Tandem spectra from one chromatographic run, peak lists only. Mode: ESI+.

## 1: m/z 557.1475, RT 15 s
557.1472[100]

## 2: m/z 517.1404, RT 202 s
191.0381[14]
201.0087[12]
237.0250[14]
253.0346[10]
255.0647[16]
261.0259[8]
266.1457[8]
287.0539[100]
288.0576[22]
325.0569[20]
334.0636[12]
361.0221[8]
363.0598[17]
379.0397[11]
381.0773[16]
398.0890[24]
399.0901[8]
407.0955[13]

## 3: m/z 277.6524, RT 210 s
117.0572[7]
118.0654[3]
143.0726[7]
146.0606[3]
152.0257[15]
176.0275[4]
177.0341[2]
178.0418[5]
180.0210[100]
204.0219[3]
222.0315[19]

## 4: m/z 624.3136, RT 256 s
393.9698[2]
455.9883[2]
475.9928[2]
477.9880[4]
540.0048[11]
558.0165[4]
622.0291[100]

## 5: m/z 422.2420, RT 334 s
72.0804[10]
110.0723[45]
118.0636[14]
129.1016[12]
136.0735[8]
146.0618[31]
149.0127[7]
155.0794[6]
156.0761[100]
157.0785[8]
224.2015[12]
225.2059[5]
248.1012[5]
274.1529[7]
290.1496[8]
301.1234[7]
319.1401[27]
320.1396[5]

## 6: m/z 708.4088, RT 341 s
146.0601[3]
198.1868[2]
285.1364[2]
321.1559[3]
322.1475[1]
338.1824[1]
421.1900[1]
424.1879[1]
438.2123[2]
439.2119[1]
449.1821[2]
466.2088[10]
467.2087[3]
483.2366[1]
663.3927[2]
680.4138[1]
705.4048[1]
708.4088[100]

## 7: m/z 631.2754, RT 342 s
323.1387[8]
386.1489[7]
418.1758[8]
428.1971[7]
431.1845[6]
432.1865[10]
441.1687[7]
446.2073[13]
447.2143[10]
458.1730[28]
459.1733[23]
460.1803[21]
461.1852[5]
490.1876[7]
491.2049[100]
492.2100[44]
493.2099[7]
631.2794[10]

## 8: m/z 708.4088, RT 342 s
129.1032[3]
146.0598[14]
147.0629[3]
198.1855[4]
222.1846[3]
310.1751[9]
311.1801[6]
321.1537[4]
336.1565[3]
337.1597[3]
438.2120[6]
449.1810[3]
455.2267[4]
456.2348[6]
466.2090[13]
705.4044[29]
706.4072[10]
708.4079[100]

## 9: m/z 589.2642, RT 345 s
325.1864[11]
351.1742[3]
426.1993[28]
427.2073[11]
561.2703[17]
562.2698[7]
589.2643[100]

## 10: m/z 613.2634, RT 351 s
347.1732[3]
349.1906[11]
350.1872[3]
375.1682[2]
448.1880[2]
450.2012[37]
451.1986[8]
482.2386[2]
507.2146[2]
528.2409[2]
585.2717[12]
586.2703[5]
595.2580[2]
611.2505[6]
613.2622[100]

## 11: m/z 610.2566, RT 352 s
349.1168[16]
349.1890[47]
432.1868[15]
448.1832[19]
450.1980[100]
451.2043[20]
585.2645[55]

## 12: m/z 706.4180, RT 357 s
84.0819[5]
129.1019[13]
146.0598[31]
224.2000[16]
228.1019[7]
245.1290[6]
252.1952[7]
274.1544[9]
290.1516[12]
293.1487[5]
310.1759[55]
311.1807[11]
336.1562[26]
397.2494[17]
410.2095[8]
455.2295[38]
456.2326[11]
706.4177[100]

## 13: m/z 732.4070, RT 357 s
146.0620[9]
147.0748[4]
151.1125[11]
222.1842[7]
250.1810[4]
285.1387[3]
466.2076[12]
467.2055[5]
644.0121[5]
729.4019[9]
730.3979[4]
732.4090[100]

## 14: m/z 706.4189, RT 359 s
129.1018[17]
146.0606[42]
224.2013[11]
228.1035[7]
252.1949[16]
274.1545[10]
290.1503[12]
293.1505[7]
310.1745[65]
311.1797[10]
336.1551[28]
397.2500[11]
398.2538[7]
410.2086[9]
455.2291[38]
456.2352[8]
644.0079[13]
706.4196[100]

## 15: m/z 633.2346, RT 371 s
136.9321[5]
154.9399[5]
172.9542[4]
246.9855[4]
280.9668[5]
298.9855[21]
316.9955[22]
317.1855[9]
318.1854[6]
335.1868[17]
336.1938[5]
367.0755[4]
453.1744[22]
471.1807[100]
472.1839[18]
473.1913[7]
489.1959[7]
633.2339[40]

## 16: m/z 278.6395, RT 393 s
86.0959[12]
104.1082[56]
112.9912[32]
118.9250[14]
124.9998[36]
131.0003[23]
136.9312[43]
139.0301[22]
149.0080[21]
154.9420[76]
162.9469[27]
172.9540[34]
180.9575[34]
184.0720[100]
198.9669[36]
210.9652[13]
216.9775[62]
228.9780[22]

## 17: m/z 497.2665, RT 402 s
95.0825[6]
109.0989[4]
120.9665[42]
121.1007[4]
136.9316[5]
164.0091[25]
184.0742[12]
195.0032[8]
228.9764[5]
337.2033[7]
337.2736[100]
338.2787[22]
359.2544[13]
455.1912[6]
457.2313[31]
458.2352[6]
473.1960[49]
474.2014[13]

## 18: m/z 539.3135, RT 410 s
86.0970[3]
104.1075[34]
146.9817[17]
184.0733[3]
240.1012[2]
337.2035[3]
337.2742[16]
338.2787[2]
439.2212[2]
473.1976[6]
483.2488[100]
484.2526[16]
502.3301[7]
503.3344[2]
509.7752[3]
539.3143[5]

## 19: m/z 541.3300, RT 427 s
86.0976[9]
104.1070[7]
135.1185[4]
146.9816[100]
164.9917[5]
184.0722[4]
212.0541[3]
240.0995[12]
265.2511[5]
339.2895[100]
340.2923[18]
361.2729[5]
372.1866[5]
372.6910[3]
475.2154[3]
485.2637[67]
486.2675[14]
541.3282[7]

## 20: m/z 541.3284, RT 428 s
86.0978[10]
95.0870[5]
97.1028[5]
104.1085[6]
121.1005[6]
146.9820[100]
149.1335[6]
164.9924[7]
184.0740[7]
240.1024[6]
339.2899[94]
340.2939[21]
361.2722[5]
473.1943[4]
485.2644[71]
486.2665[11]
539.3152[7]
541.3296[5]

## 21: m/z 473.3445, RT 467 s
166.5424[3]
184.0764[17]
473.3467[100]

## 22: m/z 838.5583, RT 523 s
146.9870[5]
184.0721[11]
575.5093[7]
576.5031[7]
577.5184[7]
578.5242[5]
652.6044[7]
655.4898[100]
656.4956[50]
657.5057[6]
776.5909[7]
777.6080[6]
779.4849[65]
780.4866[35]
781.4866[7]
835.6671[8]
836.5928[5]
838.5560[60]

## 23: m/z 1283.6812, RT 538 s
145.0492[2]
163.0602[4]
164.0589[1]
165.0607[1]
325.1118[1]
335.2588[4]
336.2629[3]
337.2683[1]
511.2091[1]
511.7137[1]
596.4657[1]
613.4774[2]
614.4847[1]
615.4891[1]
650.3216[1]
650.8408[1]
1005.4468[1]
1283.6782[100]

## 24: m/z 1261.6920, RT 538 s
91.0398[6]
127.0391[6]
145.0499[21]
163.0601[98]
164.0639[5]
243.2096[4]
259.2052[9]
261.2210[18]
325.1129[22]
333.2431[12]
335.2586[100]
336.2611[22]
337.2729[13]
595.4731[17]
596.4757[5]
613.4830[54]
614.4858[22]
615.4913[5]

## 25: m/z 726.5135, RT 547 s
184.0744[4]
337.2776[2]
351.2487[2]
631.4910[2]
726.5136[100]

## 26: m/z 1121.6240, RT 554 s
163.0613[1]
261.2234[1]
335.2591[4]
336.2605[2]
430.1875[1]
596.4722[1]
614.4858[1]
843.3968[3]
844.3960[1]
1121.6254[100]

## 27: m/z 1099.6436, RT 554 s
91.0391[4]
145.0491[11]
147.1166[4]
163.0602[34]
243.2105[4]
259.2052[10]
261.2211[23]
262.2246[6]
325.1154[3]
333.2418[7]
335.2583[100]
336.2616[23]
337.2714[11]
595.4697[15]
596.4747[8]
613.4829[33]
614.4844[15]
615.4853[4]

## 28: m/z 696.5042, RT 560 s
184.0759[2]
696.5028[100]

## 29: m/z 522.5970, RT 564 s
104.1079[2]
184.0734[12]
262.2541[4]
270.3174[2]
520.5881[4]
522.5976[100]

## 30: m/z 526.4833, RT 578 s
121.0992[7]
184.0752[4]
244.2278[4]
247.2437[4]
264.2686[17]
265.2742[4]
282.2814[26]
283.2820[7]
490.4666[6]
508.4724[44]
509.4759[13]
522.5824[4]
523.6004[100]
524.6039[27]

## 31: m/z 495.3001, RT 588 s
184.0733[2]
495.3022[100]

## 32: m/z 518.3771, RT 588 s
184.0751[13]
270.3168[8]
305.1303[30]
306.1365[8]
361.1255[6]
361.1919[100]
362.1988[21]
417.2584[45]
418.2571[25]
473.3184[17]
474.3228[8]

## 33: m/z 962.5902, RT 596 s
337.2683[1]
681.3455[6]
682.3517[2]
683.3602[7]
684.3657[2]
799.5379[1]
962.5900[100]

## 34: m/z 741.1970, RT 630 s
149.0452[24]
167.0556[27]
184.0732[36]
225.0430[26]
239.0950[34]
281.0507[24]
299.0616[100]
300.0616[23]
301.0594[12]
304.2641[25]
341.0169[14]
344.9758[18]
355.0699[21]
359.0287[52]
360.0273[17]
415.0358[27]
597.4897[45]
598.4927[25]

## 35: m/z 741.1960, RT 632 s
149.0454[16]
167.0559[17]
184.0730[71]
239.0955[18]
281.0501[13]
299.0625[40]
300.0628[15]
304.2634[56]
305.2639[10]
306.2797[24]
355.0695[11]
359.0284[33]
360.0239[10]
415.0366[11]
597.4890[100]
598.4899[50]
599.4984[11]
625.3671[12]

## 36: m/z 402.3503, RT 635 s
108.0582[6]
109.0622[2]
121.0659[4]
136.0515[33]
137.0599[100]
138.0661[44]
139.0705[4]
149.0619[4]
150.0694[12]
151.0739[2]
159.0827[4]
163.0751[8]
177.0910[64]
178.0952[7]
191.1064[4]
192.1145[4]
402.3486[42]

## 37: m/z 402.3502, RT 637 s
108.0559[4]
109.0638[4]
121.0657[4]
123.0437[3]
136.0516[37]
137.0596[100]
138.0674[43]
139.0691[5]
149.0594[7]
150.0668[16]
163.0751[10]
164.0807[3]
177.0907[80]
178.0944[11]
191.1083[7]
192.1145[4]
359.2967[2]
402.3506[44]

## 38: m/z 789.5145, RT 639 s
184.0733[41]
185.0746[3]
261.2216[2]
335.2566[3]
337.2716[8]
338.2811[2]
483.2914[1]
495.2921[1]
505.2718[2]
511.2858[8]
533.2215[1]
533.2706[8]
534.2767[3]
599.4998[3]
613.4764[4]
617.5170[6]
786.5957[2]
789.5140[100]

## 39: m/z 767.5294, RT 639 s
95.0857[9]
123.1184[7]
184.0725[57]
185.0763[6]
187.1505[7]
239.2380[7]
243.2119[6]
257.2498[8]
261.2225[46]
313.2749[100]
314.2742[20]
335.2581[71]
336.2639[21]
337.1048[6]
453.3354[7]
573.4911[21]
574.4913[8]
591.4972[7]

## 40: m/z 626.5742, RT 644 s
90.0563[10]
97.1042[4]
477.0015[4]
477.9896[4]
478.9940[4]
501.5044[5]
502.5013[4]
519.5222[4]
541.0062[17]
559.0181[6]
590.5479[19]
591.5516[10]
608.5656[14]
609.5661[7]
622.0296[4]
623.0310[100]
624.0343[41]
625.0394[9]

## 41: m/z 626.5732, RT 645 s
349.9609[3]
352.9618[3]
393.9798[4]
415.9733[5]
456.9918[4]
477.9950[3]
478.9956[5]
540.0003[4]
541.0125[12]
542.0095[3]
559.0139[6]
590.5555[6]
591.5566[5]
608.5656[3]
623.0322[100]
624.0336[37]
625.0389[6]

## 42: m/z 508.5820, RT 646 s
492.5491[3]
508.5817[100]

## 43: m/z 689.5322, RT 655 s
184.0690[2]
339.2886[3]
351.2506[11]
352.2533[1]
353.2614[1]
407.2749[3]
408.2704[1]
409.2898[1]
547.4694[3]
577.4113[2]
686.4374[2]
689.5334[100]

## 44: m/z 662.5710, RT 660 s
351.2452[3]
659.5216[8]
662.5682[100]

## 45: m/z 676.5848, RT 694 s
337.2809[3]
676.5850[100]

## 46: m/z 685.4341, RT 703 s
683.4264[4]
685.4367[100]

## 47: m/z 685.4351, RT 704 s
685.4363[100]

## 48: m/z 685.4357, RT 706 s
685.4365[100]

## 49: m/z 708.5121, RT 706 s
439.2025[12]
440.2048[4]
495.2658[71]
496.2702[22]
497.2717[3]
551.3289[92]
552.3315[37]
553.3358[7]
607.3920[100]
608.3959[39]
609.3979[7]
663.4536[84]
664.4572[43]
665.4645[9]

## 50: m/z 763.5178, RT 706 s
59.0632[2]
101.0714[100]
102.0736[4]
120.9662[11]
164.0084[27]
439.2224[3]
457.2314[5]
599.5017[15]
600.5076[4]
621.4850[23]
622.4893[8]
719.4601[11]
720.4626[5]
763.5072[10]

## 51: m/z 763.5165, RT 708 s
98.0738[2]
101.0714[100]
102.0747[5]
120.9666[12]
164.0082[23]
439.2217[3]
457.2326[3]
599.5043[15]
600.5093[5]
621.4858[21]
622.4871[7]
719.4616[11]
720.4659[4]
763.5123[7]

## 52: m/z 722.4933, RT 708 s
439.2031[2]
495.2658[9]
496.2711[2]
551.3296[14]
552.3332[5]
607.3930[12]
608.3948[6]
663.4559[9]
664.4583[5]
685.4360[100]
686.4396[34]
687.4453[2]

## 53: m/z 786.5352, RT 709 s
123.0923[9]
124.0875[100]
125.0826[25]
127.0865[4]
128.1071[9]
184.0732[56]
185.0770[14]
186.0758[8]
439.2212[4]
495.2641[7]
551.3271[9]
552.3366[3]
607.3936[8]
608.3931[3]
663.4520[7]
664.4576[3]
783.5562[5]
784.4850[31]

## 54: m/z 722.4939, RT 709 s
495.2665[8]
496.2722[3]
551.3286[11]
552.3344[5]
607.3938[9]
608.3952[6]
663.4536[6]
664.4578[3]
685.4361[100]
686.4381[27]

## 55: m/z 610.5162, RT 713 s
590.5536[4]
610.5183[100]

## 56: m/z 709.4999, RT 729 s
90.9769[6]
551.3197[7]
552.3318[5]
573.4868[13]
608.3914[8]
641.5112[100]
642.5184[46]
643.5153[8]
663.4587[7]
705.7931[12]
706.1440[23]
706.4807[36]
706.8049[13]
707.1556[9]
707.4651[7]

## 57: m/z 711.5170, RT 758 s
90.9792[6]
239.2352[6]
573.4874[16]
574.4885[11]
643.5279[100]
644.5321[32]
645.5361[7]

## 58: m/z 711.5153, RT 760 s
90.9776[7]
573.4842[18]
574.4977[7]
597.4716[5]
643.5286[100]
644.5315[41]
645.5344[8]

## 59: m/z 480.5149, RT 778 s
256.2669[5]
480.5136[100]

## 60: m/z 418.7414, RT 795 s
86.0979[39]
125.0006[67]
131.0013[17]
140.9839[17]
157.0162[20]
163.0158[58]
167.0055[15]
174.9899[24]
181.0226[15]
184.0727[100]
185.0087[24]
189.0049[35]
199.0010[14]
203.0196[17]
332.1557[19]
333.1518[29]
334.1620[23]
335.1645[29]

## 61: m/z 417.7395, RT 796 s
86.0968[24]
125.0000[47]
163.0152[55]
174.9900[12]
181.0231[16]
184.0722[53]
189.0045[14]
255.0668[10]
256.0044[9]
329.1170[9]
331.1363[28]
332.1400[10]
333.1505[100]
334.1528[23]
335.1658[62]
336.1708[14]
351.1619[25]
353.1757[8]

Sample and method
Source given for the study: food metagenome
Acquired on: maXis
Study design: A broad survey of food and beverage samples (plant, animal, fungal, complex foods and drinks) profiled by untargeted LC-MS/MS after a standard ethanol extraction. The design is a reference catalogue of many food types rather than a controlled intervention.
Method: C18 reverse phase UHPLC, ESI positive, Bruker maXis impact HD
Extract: ethanol-water (19:1)
Setting: solid material, frozen
Food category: food_source_plant
Material: Lentils_dry_cooked_NS_as_to_fat_added_in_cooking
Study: GFOP - Food - Beverage - Data set 1
Repository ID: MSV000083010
